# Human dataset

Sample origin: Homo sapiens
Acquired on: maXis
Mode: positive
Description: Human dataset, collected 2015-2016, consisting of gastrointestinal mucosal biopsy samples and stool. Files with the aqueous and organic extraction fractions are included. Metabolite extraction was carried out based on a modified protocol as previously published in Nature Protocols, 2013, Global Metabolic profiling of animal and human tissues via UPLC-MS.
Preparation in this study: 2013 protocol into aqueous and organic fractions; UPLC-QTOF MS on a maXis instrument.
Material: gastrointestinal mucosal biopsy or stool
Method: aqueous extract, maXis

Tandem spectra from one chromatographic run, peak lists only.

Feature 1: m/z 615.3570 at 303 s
613.3398 16
479.2436 12
373.2191 9
349.1802 9
265.1664 11
188.1028 10
186.1246 9
178.1192 11
177.1111 55
166.0913 22
146.0928 9
144.0764 34
134.0902 21
133.0854 100
129.1026 13
124.0795 13
113.0565 9
102.0677 11

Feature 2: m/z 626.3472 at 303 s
626.3475 95
624.3359 5
624.0331 50
623.0316 100
622.0289 4
559.0181 4
542.0122 6
541.0106 18
479.9843 4
476.9988 4
415.9713 5
413.9824 4
269.9406 4
221.1405 4
177.1122 10
166.0913 11
144.0764 7
133.0857 10

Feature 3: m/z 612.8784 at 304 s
523.2718 20
312.1648 23
221.1333 20
201.1261 19
199.1221 26
187.1064 23
177.1117 60
175.0933 32
166.0846 47
159.0995 20
155.0952 26
144.0775 48
133.0856 100
129.1031 24
120.0775 24
117.0907 25
111.0743 22
101.0721 25

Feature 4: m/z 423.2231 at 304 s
416.2508 23
393.2076 39
313.2057 29
277.0948 32
221.1406 26
196.0851 38
189.0420 23
177.1115 88
168.1031 29
166.0941 34
152.0594 28
146.0960 41
144.0775 42
134.0892 29
133.1083 23
133.0834 100
124.0789 65
102.0660 77

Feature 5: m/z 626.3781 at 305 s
624.0330 41
623.0298 100
622.0192 6
559.0134 6
541.9987 7
541.0095 13
540.0099 8
477.9921 5
221.1387 5
177.1123 41
175.0960 7
155.0976 19
146.0934 16
134.0902 12
133.0856 95
124.0797 40
117.0899 9
102.0673 31

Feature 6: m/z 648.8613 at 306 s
648.8626 100
646.8506 3
646.3505 4
645.8491 4
645.3499 6
552.3224 2
464.2542 2
243.1214 2
221.1385 3
212.1010 2
210.1143 4
182.0625 2
177.1104 13
166.0881 7
144.0766 9
134.0875 3
133.0849 13
129.0998 3

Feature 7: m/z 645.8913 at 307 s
644.0178 27
287.1407 11
221.1455 24
210.1171 16
188.1008 21
177.1155 66
166.0935 25
155.1005 12
146.0978 17
144.0791 34
134.0892 14
133.0881 100
131.0765 12
129.1042 12
124.0806 23
117.0937 17
110.0706 16
102.0688 32

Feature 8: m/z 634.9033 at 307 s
633.3502 43
331.1716 22
325.2855 21
287.1506 21
237.1399 22
227.1805 22
221.1414 43
213.0912 22
210.1159 21
201.1231 44
177.1135 57
166.0683 21
152.0601 21
144.0792 31
134.0922 23
133.0886 100
129.1054 39
102.0688 32

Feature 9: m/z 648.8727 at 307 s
648.8727 33
647.3408 5
441.2681 4
221.1404 11
199.1265 9
178.1184 5
177.1142 56
175.0974 7
168.1073 6
155.0992 25
146.0950 20
142.0921 4
134.0903 12
133.0881 100
129.1035 8
124.0819 26
111.0754 6
102.0678 32

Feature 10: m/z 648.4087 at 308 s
323.2340 5
251.1594 6
221.1423 8
199.1309 9
177.1162 52
175.1003 10
166.0959 6
164.1111 5
155.1040 22
146.0977 16
144.0813 6
134.0921 8
133.0887 100
124.0835 26
117.0939 7
113.0620 7
110.0738 6
102.0694 28

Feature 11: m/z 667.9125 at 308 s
622.0463 8
613.3516 10
331.1797 8
309.1964 8
265.1749 16
243.1237 7
232.1333 9
221.1436 20
210.1211 10
188.1089 32
178.1184 7
177.1163 57
166.0946 40
155.1019 7
144.0796 48
134.0913 10
133.0893 100
129.1067 9

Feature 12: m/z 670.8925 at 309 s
670.8926 100
668.3826 5
667.8847 4
667.3839 4
602.0397 2
411.2325 2
376.2133 2
303.1445 3
221.1427 4
210.1231 5
188.1090 6
177.1176 6
173.1339 3
166.0937 11
144.0803 10
133.0890 13
129.1053 3
120.0840 3

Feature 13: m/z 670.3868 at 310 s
670.3860 100
667.8715 9
667.3868 6
221.1411 20
219.1277 9
199.1232 8
178.1179 8
177.1150 47
175.0979 12
166.0925 8
155.1016 13
146.0940 12
133.0872 76
131.0727 9
124.0822 25
120.0819 7
117.0920 7
102.0685 11

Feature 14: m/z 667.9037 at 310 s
461.2175 7
222.1435 7
221.1405 20
199.1273 14
177.1151 90
175.1001 10
168.1117 14
166.0904 17
157.0856 9
155.1009 32
146.0950 28
144.0766 10
133.0872 100
129.1057 14
124.0808 42
111.0721 8
110.0716 10
102.0685 34

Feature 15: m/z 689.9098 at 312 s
622.0286 18
602.0269 17
595.3249 15
540.0022 35
481.2589 13
283.1740 13
265.1625 23
232.1330 25
223.1548 14
221.1394 37
199.1198 12
188.1027 34
177.1128 68
175.0961 14
166.0895 26
144.0773 70
134.0918 15
133.0860 100

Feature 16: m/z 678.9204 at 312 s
677.3560 11
265.1650 8
243.1425 8
221.1401 15
199.1271 8
188.1052 13
177.1114 46
175.0968 8
173.1246 8
166.0935 23
155.0983 8
144.0783 12
134.0893 11
133.0858 100
131.0691 18
129.1049 7
124.0803 18
102.0696 8

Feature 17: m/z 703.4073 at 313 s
644.0067 5
232.1304 5
221.1391 18
210.1165 7
199.1260 5
188.1021 22
178.1153 5
177.1117 57
166.0893 40
155.0973 16
144.0771 51
134.0879 5
133.0852 100
131.0695 10
129.1017 6
124.0803 15
113.0575 5
102.0666 7

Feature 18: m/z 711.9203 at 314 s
657.3676 10
569.3044 7
507.2802 7
265.1646 12
232.1313 12
221.1377 31
210.1174 15
201.1232 7
199.0970 10
188.1046 32
177.1114 79
175.0979 10
166.0900 60
146.0950 11
144.0765 69
134.0873 10
133.0853 100
129.1020 10

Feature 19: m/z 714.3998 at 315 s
714.3977 100
712.3925 5
711.8937 7
711.3922 7
254.1486 4
232.1294 5
221.1400 4
210.1154 8
188.1027 12
178.1157 4
177.1112 13
166.0893 8
155.0963 4
144.0763 12
134.0867 4
133.0853 25
129.1006 5
120.0814 4

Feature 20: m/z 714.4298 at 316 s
221.1366 8
219.1242 7
201.1204 6
199.1220 12
178.1169 10
177.1121 52
175.0964 21
168.1096 9
155.0999 14
146.0935 20
144.0762 8
134.0890 6
133.0855 100
131.0711 14
129.0999 7
124.0807 36
120.0784 9
102.0665 36

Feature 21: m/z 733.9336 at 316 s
683.3892 15
657.3829 11
419.2222 9
331.1721 14
265.1638 15
254.1443 12
243.1208 10
232.1316 28
221.1373 36
210.1173 11
188.1031 29
177.1124 74
166.0889 70
144.0768 79
133.0856 100
129.0995 10
124.0816 12
110.0675 11

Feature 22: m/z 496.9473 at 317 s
482.2546 32
321.1255 38
303.1185 32
277.0952 33
233.0682 29
221.1385 34
218.0992 48
207.0525 25
189.0441 37
177.1116 60
174.0728 29
166.0877 26
160.0433 42
147.0367 43
144.0764 59
138.0309 68
133.0848 100
102.0689 28

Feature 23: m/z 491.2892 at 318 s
221.1400 6
188.1020 4
178.1154 6
177.1120 40
175.0972 4
174.0751 4
159.0996 5
155.0970 12
146.0934 19
144.0783 4
134.0886 12
133.0854 100
131.0693 4
124.0798 24
117.0888 4
115.0731 4
111.0741 4
102.0667 63

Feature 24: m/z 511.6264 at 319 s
437.2382 22
321.1241 21
277.0977 26
262.1272 23
240.1110 23
233.0709 48
221.1393 35
196.0854 25
189.0428 21
182.0599 27
177.1128 74
174.0732 31
166.0907 36
147.0385 20
146.0939 20
144.0764 76
133.0866 100
124.0788 27

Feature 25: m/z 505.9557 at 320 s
221.1390 13
207.0567 6
196.0872 8
189.0490 6
188.1027 8
177.1139 41
175.0981 6
174.0744 8
166.0909 12
155.0998 14
146.0939 22
144.0785 28
134.0909 10
133.0866 100
124.0810 19
117.0925 7
111.0732 7
102.0684 25

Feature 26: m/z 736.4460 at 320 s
555.9611 14
285.1604 11
233.0651 12
226.1577 11
221.1442 18
213.0899 11
201.1238 10
199.1228 12
177.1118 39
173.1265 11
155.1004 27
146.0899 18
136.0778 13
133.0870 100
129.1035 31
124.0791 21
104.0532 12
102.0685 34

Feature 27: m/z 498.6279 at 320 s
481.2703 18
393.2154 13
349.1825 11
309.1856 12
295.2054 12
225.0918 11
222.1372 12
221.1431 14
177.1135 65
155.0987 31
146.0948 23
144.0761 36
133.0862 100
131.0716 23
124.0794 20
117.0930 12
111.0717 18
102.0674 56

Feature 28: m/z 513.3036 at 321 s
481.2662 11
437.2371 9
393.2113 10
349.1843 10
221.1382 13
199.0972 6
177.1130 48
175.0992 6
168.1073 8
166.0911 15
155.1006 8
146.0940 18
144.0771 21
134.0891 6
133.0866 100
124.0811 24
111.0745 7
102.0674 33

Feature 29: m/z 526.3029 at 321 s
277.0965 35
262.1269 20
240.1121 27
233.0707 29
221.1397 32
210.1147 19
204.0714 21
196.0858 38
188.1037 31
177.1133 80
174.0732 43
166.0912 57
152.0603 20
147.0398 22
144.0762 88
138.0340 40
137.0622 20
133.0863 100

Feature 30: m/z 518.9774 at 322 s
240.1097 8
233.0740 8
221.1380 22
196.0853 8
188.1027 9
177.1122 75
175.0993 12
174.0742 12
166.0911 30
155.1010 16
146.0948 14
144.0782 28
139.0528 8
137.0632 9
133.0869 100
131.0596 8
124.0801 27
102.0673 41

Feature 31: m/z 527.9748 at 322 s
526.2848 10
525.2899 10
481.2608 9
437.2351 13
393.2105 10
349.1826 13
287.1434 7
265.1651 9
221.1397 21
177.1121 61
166.0895 16
155.0988 10
146.0937 20
144.0770 30
134.0882 9
133.0853 100
124.0802 30
102.0671 28

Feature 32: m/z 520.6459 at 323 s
221.1368 7
178.1158 5
177.1114 34
175.0955 6
168.1063 5
155.0992 12
152.0605 2
146.0927 12
144.0758 6
139.0535 3
134.0889 5
133.0858 100
131.0696 5
124.0799 33
117.0931 3
115.0751 3
111.0725 6
102.0672 52

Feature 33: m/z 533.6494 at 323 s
525.2888 15
375.1991 13
233.0699 15
221.1372 26
218.0971 13
210.1158 12
196.0848 24
188.1022 35
177.1118 85
174.0732 27
166.0904 46
152.0603 17
146.0939 12
144.0761 68
133.0852 100
131.0604 17
124.0785 15
102.0671 19

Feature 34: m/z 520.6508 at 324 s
277.0979 4
251.0804 4
221.1385 13
182.0653 4
177.1127 43
175.0923 4
168.0533 5
155.0998 16
146.0948 25
134.0891 10
133.0863 100
131.0697 8
124.0809 22
117.0902 5
113.0556 6
111.0727 13
102.0680 39
89.0589 5

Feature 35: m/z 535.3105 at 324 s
221.1384 9
196.0847 5
178.1157 6
177.1131 47
168.1070 4
166.0891 4
155.0994 11
152.0617 6
146.0934 16
144.0777 9
134.0889 8
133.0859 100
131.0693 6
124.0808 31
115.0758 6
113.0590 4
111.0725 5
102.0672 38

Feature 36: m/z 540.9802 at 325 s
525.2853 7
481.2654 10
437.2342 14
393.2120 10
349.1839 7
221.1384 15
188.1056 8
177.1125 81
168.1084 8
166.0900 14
155.0995 15
146.0936 26
144.0771 29
134.0909 9
133.0865 100
131.0703 8
124.0808 31
102.0673 45

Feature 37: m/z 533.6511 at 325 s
221.1395 4
199.1239 5
178.1159 6
177.1120 48
175.0959 7
168.1060 6
166.0932 3
159.1028 5
155.0994 19
146.0939 22
144.0773 5
134.0889 12
133.0859 100
131.0704 5
124.0801 41
117.0908 6
111.0722 6
102.0670 54

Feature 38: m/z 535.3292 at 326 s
265.1668 4
221.1400 9
199.1279 4
188.1036 4
177.1140 39
175.0974 8
155.0992 10
146.0950 14
144.0774 10
134.0910 4
133.0873 100
131.0685 5
124.0812 25
117.0924 6
113.0601 6
111.0722 4
102.0679 57
89.0594 3

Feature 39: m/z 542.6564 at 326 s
525.2854 10
481.2647 9
438.2374 6
437.2374 14
393.2110 11
349.1868 9
305.1574 7
221.1402 16
178.1162 7
177.1130 68
168.1097 11
146.0946 23
144.0783 37
134.0905 17
133.0862 100
124.0817 33
111.0727 9
102.0678 29

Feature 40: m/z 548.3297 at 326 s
221.1397 10
196.0843 4
188.1028 4
178.1140 8
177.1134 54
175.0969 7
168.1089 6
166.0924 8
159.1034 4
155.1002 17
146.0949 27
144.0781 10
134.0901 7
133.0865 100
131.0700 5
124.0810 30
111.0748 6
102.0676 55

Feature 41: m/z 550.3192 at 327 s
221.1400 8
199.1274 6
177.1139 47
175.0985 5
174.0717 5
168.1093 5
166.0918 5
159.1007 4
155.1000 21
146.0951 19
144.0768 9
134.0885 5
133.0868 100
131.0695 7
124.0815 24
117.0907 6
115.0759 4
102.0679 57

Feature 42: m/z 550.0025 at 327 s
221.1403 8
199.1249 6
178.1144 5
177.1127 53
175.0974 4
168.1080 5
159.1025 3
155.1008 14
146.0935 23
144.0775 4
134.0892 8
133.0864 100
131.0676 7
124.0811 28
117.0915 4
113.0594 4
111.0734 5
102.0682 39

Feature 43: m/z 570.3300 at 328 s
525.2908 16
481.2627 17
233.0704 19
232.1305 23
221.1408 31
210.1185 17
189.0435 18
188.1049 34
177.1125 84
174.0740 17
166.0905 60
152.0594 20
151.0630 17
146.0955 18
144.0768 79
138.0344 15
133.0858 100
124.0805 21

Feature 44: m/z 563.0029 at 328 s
240.1122 10
221.1391 15
218.0999 13
196.0878 10
188.1043 14
177.1129 78
175.0944 12
174.0706 11
166.0899 24
155.0973 23
152.0613 8
146.0928 20
144.0769 50
134.0891 10
133.0864 100
131.0643 8
124.0796 17
102.0675 27

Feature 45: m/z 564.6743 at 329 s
221.1369 10
178.1156 6
177.1128 43
175.0970 6
168.1059 7
166.0891 5
155.0994 14
152.0596 4
146.0935 19
144.0768 6
134.0887 6
133.0858 100
131.0694 4
124.0803 29
117.0897 9
113.0587 6
111.0733 6
102.0666 48

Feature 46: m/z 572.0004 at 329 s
569.3156 8
481.2598 8
437.2346 9
393.2076 9
221.1387 15
210.1154 7
188.1044 10
177.1115 76
175.0966 8
166.0914 19
155.0977 11
146.0937 22
144.0764 37
133.0854 100
131.0690 7
124.0801 33
111.0712 8
102.0667 31

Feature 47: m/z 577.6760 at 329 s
437.2378 9
419.2305 9
265.1677 9
221.1387 22
210.1154 10
188.1032 33
178.1135 10
177.1122 63
175.0949 12
174.0718 15
166.0903 34
152.0589 12
146.0940 14
144.0763 71
137.0619 12
133.0853 100
124.0809 16
102.0683 21

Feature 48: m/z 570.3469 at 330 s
525.2914 11
481.2622 9
393.2068 9
243.1225 9
221.1383 15
210.1145 8
188.1039 9
177.1124 64
175.0953 8
168.1091 10
166.0900 13
155.0968 13
146.0930 21
144.0763 28
133.0857 100
131.0697 9
124.0797 24
102.0663 42

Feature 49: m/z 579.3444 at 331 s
221.1373 10
199.1245 5
178.1165 5
177.1118 51
175.0970 5
168.1084 4
166.0916 9
155.0995 21
146.0936 22
144.0760 13
134.0880 8
133.0855 100
124.0803 31
117.0900 5
115.0771 4
113.0583 5
111.0721 10
102.0669 48

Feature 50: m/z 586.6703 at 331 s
569.3091 9
393.2049 11
349.1863 11
221.1364 17
188.1039 8
178.1136 8
177.1121 59
175.0953 7
168.1072 10
166.0886 17
155.0983 18
146.0920 27
144.0767 34
134.0898 9
133.0859 100
131.0692 7
124.0801 26
102.0667 32

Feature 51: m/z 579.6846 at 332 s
221.1379 7
178.1153 4
177.1118 56
175.0949 6
166.0893 5
155.0986 19
146.0934 26
144.0746 5
139.0544 4
134.0889 4
133.0858 100
131.0690 8
124.0802 39
120.0770 4
117.0903 8
111.0726 8
102.0665 69
89.0567 4

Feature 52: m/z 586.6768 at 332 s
525.2908 11
481.2662 11
393.2103 16
265.1629 10
233.0727 10
221.1368 27
199.1273 13
177.1117 61
175.0970 15
166.0891 24
159.0985 11
155.0983 23
146.0945 17
144.0760 26
134.0881 13
133.0852 100
124.0796 34
102.0669 39

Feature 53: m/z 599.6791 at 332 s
525.2866 7
481.2623 8
437.2314 7
349.1820 10
221.1386 18
199.1245 7
188.1039 13
178.1145 10
177.1119 66
175.0949 6
166.0899 20
155.0985 23
146.0941 19
144.0764 33
134.0884 7
133.0855 100
124.0801 35
102.0673 32

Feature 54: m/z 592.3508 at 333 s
221.1391 9
199.1234 4
188.1044 5
178.1123 5
177.1124 48
175.0950 4
168.1056 7
155.0982 16
146.0930 25
144.0766 10
134.0884 10
133.0856 100
131.0697 7
124.0801 29
117.0907 4
113.0595 4
111.0722 5
102.0666 52

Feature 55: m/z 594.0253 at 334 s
265.1550 4
221.1371 8
178.1127 4
177.1119 45
175.0953 6
168.1079 7
155.0978 16
146.0933 21
144.0760 5
134.0878 8
133.0851 100
131.0699 7
124.0805 32
117.0904 8
115.0727 4
111.0722 5
102.0668 58
89.0580 4

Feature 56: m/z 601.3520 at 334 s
569.3124 11
525.2875 10
305.1552 8
221.1400 19
188.1022 11
177.1117 68
175.0981 8
168.1044 13
166.0902 26
155.0972 11
146.0927 25
144.0762 36
134.0889 8
133.0857 100
124.0805 32
113.0611 8
111.0698 8
102.0669 37

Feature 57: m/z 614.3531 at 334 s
525.2900 9
481.2632 9
240.1074 9
221.1381 17
210.1153 13
199.1265 11
188.1040 33
177.1118 73
175.0957 10
168.1056 11
166.0903 35
155.0980 23
146.0932 29
144.0762 44
134.0898 13
133.0855 100
124.0808 31
102.0683 21

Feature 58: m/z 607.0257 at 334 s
221.1370 9
199.1244 6
188.1029 4
178.1151 5
177.1119 44
175.0960 3
168.1077 5
166.0897 11
155.0977 18
146.0934 17
144.0760 10
134.0876 6
133.0858 100
131.0669 5
124.0807 31
117.0893 4
111.0734 8
102.0669 34

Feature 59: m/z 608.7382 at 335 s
221.1501 9
199.1380 5
178.1240 6
177.1227 56
175.1066 5
168.1169 5
166.0983 5
159.1144 4
155.1082 21
146.1018 22
144.0864 5
134.0960 10
133.0933 100
131.0778 8
124.0879 36
117.0985 5
111.0800 6
102.0731 53

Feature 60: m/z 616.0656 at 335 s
614.3729 10
569.3472 9
437.2584 11
393.2355 13
221.1507 23
210.1266 8
178.1269 9
177.1228 73
168.1187 10
166.0987 35
155.1086 20
146.1039 22
144.0851 43
134.0970 14
133.0932 100
131.0782 8
124.0877 36
102.0722 30

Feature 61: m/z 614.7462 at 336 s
569.3506 8
437.2587 8
393.2332 10
347.1884 9
265.1806 8
221.1519 20
188.1142 16
177.1225 63
168.1163 14
166.1002 22
155.1077 17
146.1018 24
144.0838 35
134.0967 12
133.0939 100
124.0878 35
111.0762 10
102.0736 22

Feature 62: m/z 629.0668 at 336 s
525.3143 8
265.1779 8
221.1516 26
210.1266 10
188.1156 19
178.1256 8
177.1228 88
175.1077 8
168.1169 13
166.0992 36
155.1083 16
146.1027 22
144.0842 44
135.1002 8
133.0938 100
124.0873 27
117.0996 9
102.0728 27

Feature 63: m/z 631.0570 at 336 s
631.0562 32
629.0478 10
628.7163 9
525.3199 8
437.2597 11
221.1512 20
210.1289 10
188.1149 14
178.1242 9
177.1225 69
168.1156 11
166.0995 19
155.1081 11
146.1025 21
144.0859 45
133.0936 100
124.0882 23
102.0735 26

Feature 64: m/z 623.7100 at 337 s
622.0289 100
558.0148 4
540.0041 12
477.9882 5
475.9921 3
455.9876 3
415.9712 2
413.9762 2
393.9696 3
177.1125 4
133.0855 7
124.0804 3
102.0667 4

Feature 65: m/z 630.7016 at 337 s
628.6827 8
613.3337 8
525.2837 8
349.1874 7
221.1398 21
199.1217 10
193.1087 7
188.1016 11
177.1117 62
175.0950 9
166.0882 20
155.0991 24
146.0930 28
144.0763 41
134.0870 8
133.0850 100
124.0791 36
102.0671 33

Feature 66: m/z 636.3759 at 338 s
221.1371 22
210.1156 8
199.1258 7
188.1015 8
178.1157 6
177.1116 64
175.0939 9
168.1051 16
166.0902 19
159.0994 6
155.0982 27
146.0919 28
144.0761 17
134.0888 7
133.0853 100
131.0693 10
124.0795 31
102.0676 56

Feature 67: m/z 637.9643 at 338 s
221.1096 9
210.0872 5
188.0780 3
178.0905 6
177.0878 39
175.0712 5
168.0859 10
166.0705 4
155.0784 22
146.0727 15
144.0568 9
134.0709 6
133.0673 100
131.0534 4
124.0633 32
117.0748 4
111.0568 7
102.0530 40

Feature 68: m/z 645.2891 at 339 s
643.5911 9
265.1288 10
221.1070 24
199.0996 10
188.0770 8
178.0916 8
177.0876 57
175.0726 7
168.0848 8
166.0676 26
155.0762 13
146.0741 22
144.0578 41
134.0724 14
133.0675 100
131.0523 10
124.0640 24
102.0529 30

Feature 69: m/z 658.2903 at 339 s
639.2698 10
611.2435 11
437.1712 14
419.1673 10
232.0981 16
221.1080 42
210.0893 38
199.0686 12
188.0768 37
182.0330 10
177.0874 100
166.0679 59
160.0224 17
146.0718 18
144.0563 81
133.0681 90
124.0631 27
102.0524 14

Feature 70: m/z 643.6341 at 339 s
601.9396 14
481.2042 11
221.1088 19
210.0912 9
199.0979 11
190.0960 12
188.0780 12
177.0881 55
168.0830 13
166.0675 25
159.0788 10
155.0783 20
146.0727 18
144.0572 45
134.0689 10
133.0673 100
124.0633 45
102.0525 43

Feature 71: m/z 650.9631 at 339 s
283.1360 4
221.1090 16
188.0781 7
178.0904 10
177.0876 53
175.0718 5
168.0850 6
166.0663 11
159.0829 5
155.0783 24
146.0735 17
144.0574 24
134.0700 7
133.0673 100
131.0515 6
124.0636 32
111.0570 5
102.0528 31

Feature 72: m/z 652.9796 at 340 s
221.1111 11
188.0802 9
178.0936 8
177.0898 54
175.0759 5
168.0865 5
166.0691 5
155.0794 23
146.0760 27
144.0580 9
134.0709 5
133.0695 100
131.0524 6
124.0649 42
120.0662 4
117.0767 4
111.0576 5
102.0547 43

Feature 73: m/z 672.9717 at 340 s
265.1330 20
232.1016 15
221.1100 43
210.0892 24
199.0969 13
188.0792 39
182.0361 14
178.0921 14
177.0905 87
166.0680 71
155.0804 13
146.0753 19
144.0596 81
138.0162 16
133.0688 100
124.0649 14
117.0793 12
102.0530 36

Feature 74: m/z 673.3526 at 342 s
657.3090 8
481.2198 8
437.2000 10
393.1774 8
265.1437 9
232.1088 8
221.1213 11
190.1069 9
188.0863 9
177.0972 45
168.0941 10
166.0762 23
155.0844 11
146.0826 24
144.0635 31
133.0751 100
124.0705 20
102.0583 31
